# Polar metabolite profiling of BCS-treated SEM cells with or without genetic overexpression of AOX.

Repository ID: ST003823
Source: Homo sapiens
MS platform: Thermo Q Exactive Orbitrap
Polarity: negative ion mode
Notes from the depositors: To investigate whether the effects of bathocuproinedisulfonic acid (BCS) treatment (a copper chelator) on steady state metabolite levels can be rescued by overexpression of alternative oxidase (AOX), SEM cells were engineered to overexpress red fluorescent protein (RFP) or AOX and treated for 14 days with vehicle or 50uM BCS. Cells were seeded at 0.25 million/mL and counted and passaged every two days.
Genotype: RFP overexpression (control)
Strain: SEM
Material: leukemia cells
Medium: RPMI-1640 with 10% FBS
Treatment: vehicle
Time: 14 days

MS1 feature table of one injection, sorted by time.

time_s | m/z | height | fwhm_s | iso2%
441 | 200.174 | 8.3e4 | 57 | -
441 | 96.009 | 7.9e4 | 44 | -
442 | 303.036 | 1.6e5 | 16 | -
443 | 461.074 | 7.4e5 | 18 | -
443 | 185.082 | 1.6e5 | 137 | -
443 | 356.998 | 1.5e5 | 34 | -
443 | 209.003 | 9.4e4 | 30 | -
443 | 351.074 | 6.5e4 | 12 | -
443 | 117.056 | 5.7e4 | 7 | -
444 | 123.015 | 9.8e5 | 42 | -
444 | 171.030 | 8.4e5 | 26 | -
444 | 166.054 | 3.5e5 | 50 | -
444 | 169.000 | 1.8e5 | 33 | -
444 | 113.024 | 1.2e5 | 60 | -
444 | 183.988 | 9.0e4 | 24 | -
444 | 99.045 | 8.1e4 | 48 | -
444 | 269.212 | 7.5e4 | 47 | -
445 | 355.052 | 1.3e5 | 11 | -
446 | 259.985 | 3.3e5 | 3 | -
446 | 258.985 | 3.0e5 | 3 | -
446 | 259.977 | 2.2e5 | 4 | -
446 | 229.986 | 1.7e5 | 3 | -
446 | 95.980 | 1.6e5 | 53 | -
446 | 254.015 | 1.4e5 | 29 | -
446 | 531.116 | 1.2e5 | 12 | -
446 | 144.111 | 1.0e5 | 45 | -
446 | 141.092 | 9.8e4 | 63 | -
446 | 199.098 | 9.3e4 | 48 | -
446 | 155.071 | 8.3e4 | 54 | -
446 | 111.045 | 6.7e4 | 12 | -
446 | 263.066 | 6.7e4 | 16 | -
446 | 275.980 | 6.6e4 | 3 | -
446 | 168.984 | 6.6e4 | 33 | -
447 | 115.076 | 8.8e5 | 141 | -
447 | 80.965 | 7.4e5 | 16 | -
447 | 479.085 | 2.7e5 | 17 | -
447 | 453.088 | 1.4e5 | 12 | -
447 | 166.040 | 9.4e4 | 50 | -
447 | 207.034 | 8.7e4 | 24 | -
447 | 155.108 | 7.0e4 | 23 | -
447 | 478.099 | 5.8e4 | 17 | -
449 | 143.108 | 1.1e6 | 124 | -
449 | 112.988 | 5.8e5 | 8 | -
449 | 305.032 | 2.2e5 | 15 | -
449 | 375.074 | 1.3e5 | 10 | -
449 | 487.094 | 1.3e5 | 15 | -
449 | 213.186 | 1.2e5 | 60 | -
449 | 149.046 | 1.1e5 | 23 | -
449 | 108.004 | 1.0e5 | 38 | -
449 | 135.971 | 9.6e4 | 47 | -
449 | 323.043 | 9.2e4 | 11 | -
449 | 320.043 | 6.3e4 | 9 | -
449 | 509.033 | 6.1e4 | 26 | -
450 | 406.044 | 4.6e5 | 24 | -
450 | 168.009 | 2.3e5 | 36 | -
450 | 476.085 | 2.1e5 | 14 | -
450 | 372.971 | 2.1e5 | 50 | -
450 | 458.902 | 2.0e5 | 29 | -
450 | 189.091 | 1.9e5 | 12 | -
450 | 462.078 | 1.6e5 | 13 | -
450 | 197.996 | 1.2e5 | 47 | -
450 | 460.900 | 9.1e4 | 30 | -
450 | 118.014 | 7.9e4 | 50 | -
450 | 469.084 | 7.8e4 | 18 | -
450 | 198.060 | 7.1e4 | 21 | -
450 | 304.036 | 6.8e4 | 14 | -
450 | 170.028 | 6.4e4 | 33 | -
450 | 475.089 | 5.9e4 | 15 | -
451 | 424.054 | 1.2e5 | 31 | -
452 | 71.014 | 3.1e5 | 35 | -
452 | 347.026 | 3.0e5 | 33 | -
452 | 207.023 | 8.1e4 | 48 | -
452 | 212.075 | 8.0e4 | 14 | -
452 | 221.030 | 7.9e4 | 23 | -
452 | 207.015 | 6.4e4 | 6 | -
453 | 527.043 | 8.3e4 | 26 | -
453 | 297.047 | 4.5e5 | 48 | -
453 | 220.179 | 4.1e5 | 52 | -
453 | 74.991 | 1.8e5 | 45 | -
453 | 405.048 | 1.4e5 | 21 | -
453 | 371.066 | 1.4e5 | 50 | -
453 | 197.977 | 1.3e5 | 18 | -
453 | 163.061 | 1.1e5 | 68 | -
453 | 72.993 | 1.1e5 | 51 | -
453 | 118.041 | 1.1e5 | 54 | -
453 | 398.058 | 9.2e4 | 21 | -
453 | 191.011 | 7.2e4 | 27 | -
453 | 130.998 | 6.3e4 | 21 | -
453 | 313.004 | 6.3e4 | 38 | -
453 | 129.014 | 5.8e4 | 14 | -
454 | 425.057 | 1.3e5 | 14 | -
454 | 261.149 | 9.1e4 | 50 | -
455 | 390.049 | 2.2e5 | 57 | -
455 | 205.160 | 1.2e5 | 51 | -
455 | 291.008 | 1.1e5 | 18 | -
455 | 93.001 | 7.3e4 | 42 | -
455 | 443.013 | 6.3e4 | 22 | -
455 | 187.061 | 6.2e4 | 20 | -
455 | 423.069 | 6.2e4 | 15 | -
456 | 625.951 | 6.5e4 | 9 | -
456 | 426.937 | 1.5e5 | 6 | -
456 | 784.154 | 1.3e5 | 11 | -
456 | 229.986 | 1.2e5 | 8 | -
456 | 170.993 | 1.1e5 | 15 | -
456 | 249.170 | 7.7e4 | 48 | -
456 | 124.018 | 6.2e4 | 32 | -
456 | 228.012 | 6.2e4 | 9 | -
458 | 183.103 | 9.7e4 | 48 | -
458 | 172.958 | 9.2e4 | 41 | -
459 | 112.988 | 6.2e5 | 11 | -
459 | 323.062 | 2.4e5 | 27 | -
459 | 162.041 | 2.1e5 | 35 | -
459 | 330.047 | 1.6e5 | 25 | -
459 | 200.986 | 8.1e4 | 50 | -
459 | 116.080 | 6.7e4 | 51 | -
459 | 173.118 | 6.7e4 | 47 | -
459 | 227.129 | 5.8e4 | 9 | -
459 | 134.046 | 5.7e4 | 9 | -
461 | 87.009 | 1.1e6 | 54 | -
461 | 321.046 | 1.6e5 | 32 | -
461 | 381.079 | 6.4e4 | 17 | -
461 | 159.103 | 6.4e4 | 50 | -
462 | 193.072 | 1.6e5 | 12 | -
462 | 152.981 | 6.9e4 | 36 | -
462 | 241.145 | 6.3e4 | 43 | -
464 | 229.986 | 2.9e5 | 3 | -
464 | 151.040 | 2.8e5 | 59 | -
464 | 274.000 | 2.2e5 | 3 | -
464 | 122.991 | 1.8e5 | 60 | -
464 | 350.976 | 1.6e5 | 3 | -
464 | 201.040 | 1.6e5 | 41 | -
464 | 416.947 | 1.1e5 | 3 | -
464 | 159.066 | 1.1e5 | 66 | -
464 | 586.993 | 1.0e5 | 4 | -
464 | 625.952 | 1.0e5 | 5 | -
464 | 260.992 | 9.3e4 | 5 | -
464 | 163.113 | 7.2e4 | 42 | -
464 | 584.976 | 7.0e4 | 6 | -
464 | 276.987 | 6.8e4 | 4 | -
464 | 189.052 | 6.6e4 | 36 | -
464 | 275.980 | 6.3e4 | 5 | -
465 | 75.009 | 8.8e5 | 63 | -
465 | 243.051 | 1.4e5 | 26 | -
465 | 185.112 | 1.2e5 | 56 | -
465 | 161.046 | 8.1e4 | 51 | -
465 | 342.045 | 6.1e4 | 24 | -
465 | 112.999 | 6.1e4 | 18 | -
466 | 382.063 | 3.1e5 | 23 | -
467 | 223.028 | 2.5e5 | 49 | -
467 | 239.060 | 2.1e5 | 58 | -
467 | 129.030 | 9.9e4 | 47 | -
467 | 366.997 | 9.0e4 | 24 | -
467 | 93.019 | 7.8e4 | 50 | -
468 | 403.061 | 2.6e5 | 18 | -
468 | 426.071 | 1.5e5 | 24 | -
468 | 235.170 | 1.3e5 | 36 | -
468 | 86.025 | 1.2e5 | 29 | -
468 | 149.010 | 8.9e4 | 50 | -
468 | 273.947 | 7.2e4 | 9 | -
469 | 505.064 | 9.9e4 | 21 | -
470 | 270.946 | 1.1e6 | 10 | -
470 | 272.944 | 1.0e6 | 11 | -
470 | 409.043 | 8.8e5 | 50 | -
470 | 365.993 | 8.3e5 | 24 | 3
470 | 401.057 | 4.4e5 | 50 | -
470 | 408.060 | 3.5e5 | 32 | -
470 | 364.052 | 2.2e5 | 24 | -
470 | 427.054 | 1.8e5 | 33 | -
470 | 379.069 | 1.8e5 | 21 | -
470 | 408.047 | 1.7e5 | 50 | -
470 | 259.046 | 1.6e5 | 40 | -
470 | 422.004 | 1.5e5 | 36 | -
470 | 390.982 | 1.3e5 | 32 | -
470 | 404.044 | 1.3e5 | 21 | -
470 | 197.978 | 1.2e5 | 27 | -
470 | 419.988 | 1.1e5 | 20 | -
470 | 78.919 | 1.0e5 | 9 | -
470 | 127.040 | 9.6e4 | 38 | -
470 | 325.998 | 8.9e4 | 14 | -
470 | 379.015 | 7.4e4 | 19 | -
470 | 399.041 | 6.8e4 | 23 | -
470 | 341.975 | 6.5e4 | 18 | -
470 | 404.065 | 5.9e4 | 8 | -
471 | 407.064 | 8.6e4 | 23 | -
471 | 143.108 | 9.9e5 | 8 | -
471 | 80.917 | 1.3e5 | 12 | -
471 | 185.987 | 1.2e5 | 56 | -
471 | 419.068 | 1.1e5 | 38 | -
471 | 386.034 | 8.2e4 | 16 | -
471 | 151.997 | 7.6e4 | 18 | -
471 | 271.949 | 7.2e4 | 11 | -
471 | 117.056 | 7.1e4 | 15 | -
471 | 155.108 | 6.8e4 | 21 | -
473 | 218.031 | 2.8e5 | 47 | -
473 | 179.056 | 1.4e5 | 20 | -
473 | 578.931 | 9.4e4 | 9 | -
473 | 297.883 | 8.6e4 | 6 | -
473 | 183.012 | 6.8e4 | 30 | -
473 | 131.024 | 6.0e4 | 29 | -
473 | 464.991 | 5.9e4 | 23 | -
473 | 423.070 | 5.8e4 | 12 | -
473 | 254.933 | 5.8e4 | 8 | -
474 | 76.970 | 3.2e5 | 51 | -
474 | 381.031 | 2.9e5 | 42 | -
474 | 253.093 | 7.0e4 | 11 | -
476 | 92.022 | 1.2e5 | 48 | -
477 | 93.034 | 2.1e5 | 50 | -
477 | 327.047 | 1.7e5 | 8 | -
477 | 376.050 | 1.7e5 | 21 | -
477 | 379.033 | 1.0e5 | 12 | -
477 | 96.977 | 1.0e5 | 48 | -
477 | 433.080 | 8.3e4 | 14 | -
477 | 133.087 | 7.1e4 | 27 | -
479 | 351.074 | 1.2e5 | 12 | -
479 | 143.108 | 7.7e5 | 18 | -
479 | 380.065 | 5.2e5 | 15 | -
479 | 477.069 | 1.5e5 | 14 | -
479 | 247.994 | 1.4e5 | 12 | -
479 | 395.065 | 1.0e5 | 9 | -
479 | 344.977 | 8.2e4 | 10 | -
479 | 207.015 | 7.2e4 | 29 | -
479 | 100.040 | 6.0e4 | 23 | -
480 | 380.052 | 4.6e5 | 15 | -
480 | 362.041 | 9.4e5 | 17 | -
480 | 287.052 | 6.5e5 | 11 | -
480 | 71.014 | 3.3e5 | 8 | -
480 | 353.009 | 2.7e5 | 11 | -
480 | 111.020 | 2.5e5 | 15 | -
480 | 153.067 | 7.4e4 | 9 | -
480 | 229.959 | 6.6e4 | 9 | -
482 | 258.023 | 1.2e5 | 9 | -
482 | 365.043 | 8.4e4 | 11 | -
483 | 349.014 | 4.7e5 | 9 | -
483 | 378.049 | 4.0e5 | 16 | -
483 | 160.992 | 3.7e5 | 17 | -
483 | 305.024 | 2.2e5 | 9 | -
483 | 266.998 | 1.7e5 | 12 | -
483 | 116.983 | 1.6e5 | 36 | -
483 | 226.985 | 1.5e5 | 9 | -
483 | 393.049 | 1.5e5 | 13 | -
483 | 132.868 | 1.3e5 | 9 | -
483 | 377.053 | 1.2e5 | 17 | -
483 | 295.885 | 1.2e5 | 15 | -
483 | 200.020 | 1.1e5 | 18 | -
483 | 397.008 | 1.1e5 | 7 | -
483 | 421.043 | 8.8e4 | 8 | -
483 | 459.026 | 8.5e4 | 9 | -
483 | 214.985 | 8.1e4 | 6 | -
483 | 84.009 | 7.2e4 | 45 | -
483 | 359.048 | 6.7e4 | 9 | -
483 | 366.970 | 6.5e4 | 9 | -
483 | 319.048 | 6.0e4 | 15 | -
483 | 100.004 | 6.0e4 | 9 | -
483 | 431.030 | 5.9e4 | 30 | -
483 | 94.925 | 5.8e4 | 6 | -
485 | 163.017 | 4.2e5 | 8 | -
485 | 167.021 | 3.5e5 | 9 | -
485 | 220.983 | 2.2e5 | 10 | -
485 | 377.034 | 1.6e5 | 16 | -
485 | 395.044 | 1.1e5 | 11 | -
485 | 175.013 | 1.1e5 | 18 | -
485 | 257.041 | 6.9e4 | 9 | -
485 | 266.002 | 6.1e4 | 11 | -
486 | 344.031 | 7.1e4 | 14 | -
486 | 336.062 | 1.1e6 | 9 | -
486 | 291.053 | 5.9e5 | 5 | -
486 | 197.808 | 5.3e5 | 21 | -
486 | 369.013 | 5.2e5 | 6 | -
486 | 365.054 | 5.2e5 | 13 | -
486 | 195.051 | 4.4e5 | 12 | -
486 | 373.063 | 3.7e5 | 14 | -
486 | 195.811 | 3.4e5 | 23 | -
486 | 367.069 | 2.9e5 | 5 | -
486 | 199.805 | 2.5e5 | 20 | -
486 | 353.036 | 2.0e5 | 14 | -
486 | 345.027 | 1.9e5 | 12 | -
486 | 290.057 | 1.8e5 | 4 | -
486 | 446.991 | 1.7e5 | 7 | -
486 | 163.034 | 1.7e5 | 14 | -
486 | 173.082 | 1.7e5 | 19 | -
486 | 315.033 | 1.6e5 | 15 | -
486 | 201.052 | 1.4e5 | 12 | -
486 | 189.021 | 1.4e5 | 14 | -
486 | 394.009 | 1.3e5 | 12 | -
486 | 103.000 | 1.2e5 | 6 | -
486 | 354.068 | 1.1e5 | 9 | -
486 | 331.053 | 1.0e5 | 8 | -
486 | 293.069 | 9.3e4 | 9 | -
486 | 366.073 | 7.4e4 | 6 | -
486 | 294.008 | 5.9e4 | 8 | -
488 | 117.019 | 1.2e6 | 53 | -
488 | 349.039 | 6.7e5 | 9 | -
488 | 163.079 | 2.3e5 | 12 | -
488 | 357.057 | 1.9e5 | 12 | -
488 | 364.057 | 1.3e5 | 10 | -
488 | 163.037 | 8.3e4 | 6 | -
488 | 96.009 | 8.1e4 | 8 | -
488 | 168.009 | 7.2e4 | 6 | -
488 | 269.014 | 6.7e4 | 9 | -
489 | 329.073 | 2.8e5 | 6 | -
489 | 211.001 | 5.1e5 | 11 | -
489 | 339.075 | 4.5e5 | 7 | 4
489 | 380.986 | 3.7e5 | 10 | -
489 | 134.987 | 2.0e5 | 9 | -
489 | 135.023 | 1.4e5 | 12 | -
489 | 338.077 | 1.2e5 | 6 | -
489 | 365.013 | 7.3e4 | 10 | -
489 | 351.056 | 6.9e4 | 9 | -
489 | 562.066 | 5.8e4 | 12 | -
491 | 341.018 | 3.6e5 | 9 | -
491 | 418.996 | 7.8e4 | 10 | -
491 | 307.085 | 7.2e4 | 9 | -
491 | 75.009 | 1.1e6 | 6 | -
491 | 299.062 | 3.8e5 | 6 | -
491 | 329.061 | 1.6e5 | 10 | -
491 | 157.051 | 1.4e5 | 57 | -
491 | 105.008 | 1.4e5 | 14 | -
491 | 226.905 | 9.5e4 | 7 | -
491 | 431.057 | 8.8e4 | 4 | -
491 | 529.997 | 6.3e4 | 4 | -
492 | 357.068 | 3.0e5 | 7 | -
492 | 308.067 | 1.3e6 | 7 | -
492 | 353.054 | 9.2e5 | 10 | -
492 | 364.991 | 7.1e5 | 3 | -
492 | 213.982 | 6.5e5 | 69 | -
492 | 177.040 | 5.6e5 | 12 | -
492 | 263.058 | 5.2e5 | 6 | -
492 | 174.013 | 5.1e5 | 32 | -
492 | 241.012 | 2.5e5 | 13 | -
492 | 350.055 | 2.4e5 | 9 | -
492 | 352.070 | 2.3e5 | 9 | -
492 | 313.023 | 2.2e5 | 6 | -
492 | 227.007 | 2.0e5 | 9 | -
492 | 262.062 | 1.7e5 | 7 | -
492 | 239.003 | 1.6e5 | 10 | -
492 | 321.064 | 1.5e5 | 6 | -
492 | 317.994 | 1.4e5 | 12 | -
492 | 317.015 | 1.3e5 | 6 | -
492 | 189.040 | 1.3e5 | 12 | -
492 | 349.058 | 1.2e5 | 9 | -
492 | 403.556 | 1.1e5 | 13 | -
492 | 247.046 | 9.5e4 | 21 | -
492 | 192.988 | 9.4e4 | 7 | -
492 | 664.986 | 9.2e4 | 9 | -
492 | 638.999 | 7.1e4 | 6 | -
492 | 297.153 | 7.0e4 | 6 | -
492 | 345.068 | 6.6e4 | 6 | -
492 | 198.986 | 6.5e4 | 10 | -
494 | 326.073 | 1.1e5 | 6 | -
494 | 589.031 | 8.0e4 | 6 | -
494 | 369.067 | 5.8e4 | 12 | -
494 | 71.014 | 7.4e5 | 6 | -
494 | 322.002 | 3.8e5 | 9 | -
494 | 352.056 | 2.5e5 | 10 | -
494 | 808.123 | 2.5e5 | 12 | -
494 | 100.012 | 2.1e5 | 19 | -
494 | 567.049 | 2.0e5 | 7 | -
494 | 217.048 | 1.4e5 | 9 | -
494 | 643.005 | 1.4e5 | 7 | 37
494 | 319.995 | 1.1e5 | 9 | -
494 | 303.002 | 8.3e4 | 6 | -
494 | 243.009 | 8.0e4 | 15 | -
494 | 435.054 | 6.9e4 | 4 | -
494 | 534.023 | 6.7e4 | 12 | -
494 | 338.973 | 6.4e4 | 9 | -
494 | 512.041 | 5.7e4 | 7 | -
495 | 316.991 | 9.5e5 | 10 | -
495 | 88.040 | 1.1e6 | 9 | -
495 | 228.009 | 7.3e5 | 25 | -
495 | 281.051 | 6.6e5 | 7 | -
495 | 322.994 | 4.0e5 | 9 | -
495 | 244.023 | 4.0e5 | 18 | -
495 | 246.046 | 2.6e5 | 9 | -
495 | 94.925 | 2.1e5 | 15 | -
495 | 185.969 | 1.7e5 | 10 | -
495 | 86.025 | 1.5e5 | 12 | -
495 | 342.980 | 1.5e5 | 10 | -
495 | 230.998 | 1.4e5 | 11 | -
495 | 318.986 | 1.1e5 | 7 | -
495 | 161.026 | 1.0e5 | 9 | -
495 | 315.057 | 9.1e4 | 6 | -
495 | 660.980 | 7.5e4 | 7 | -
495 | 316.036 | 7.1e4 | 15 | -
495 | 405.007 | 6.4e4 | 6 | -
495 | 290.041 | 6.3e4 | 6 | -
495 | 389.067 | 5.9e4 | 6 | -
497 | 318.064 | 1.7e5 | 7 | -
497 | 334.062 | 1.6e5 | 6 | -
497 | 333.062 | 1.3e5 | 7 | -
497 | 362.056 | 1.2e5 | 9 | -
497 | 112.988 | 1.0e6 | 23 | -
497 | 257.981 | 8.9e5 | 3 | -
497 | 229.997 | 7.1e5 | 15 | -
497 | 380.064 | 6.5e5 | 3 | -
497 | 334.059 | 4.8e5 | 9 | -
497 | 586.992 | 4.6e5 | 4 | -
497 | 362.993 | 3.2e5 | 4 | -
497 | 259.984 | 3.1e5 | 4 | -
497 | 330.047 | 2.9e5 | 4 | -
497 | 310.050 | 1.7e5 | 6 | -
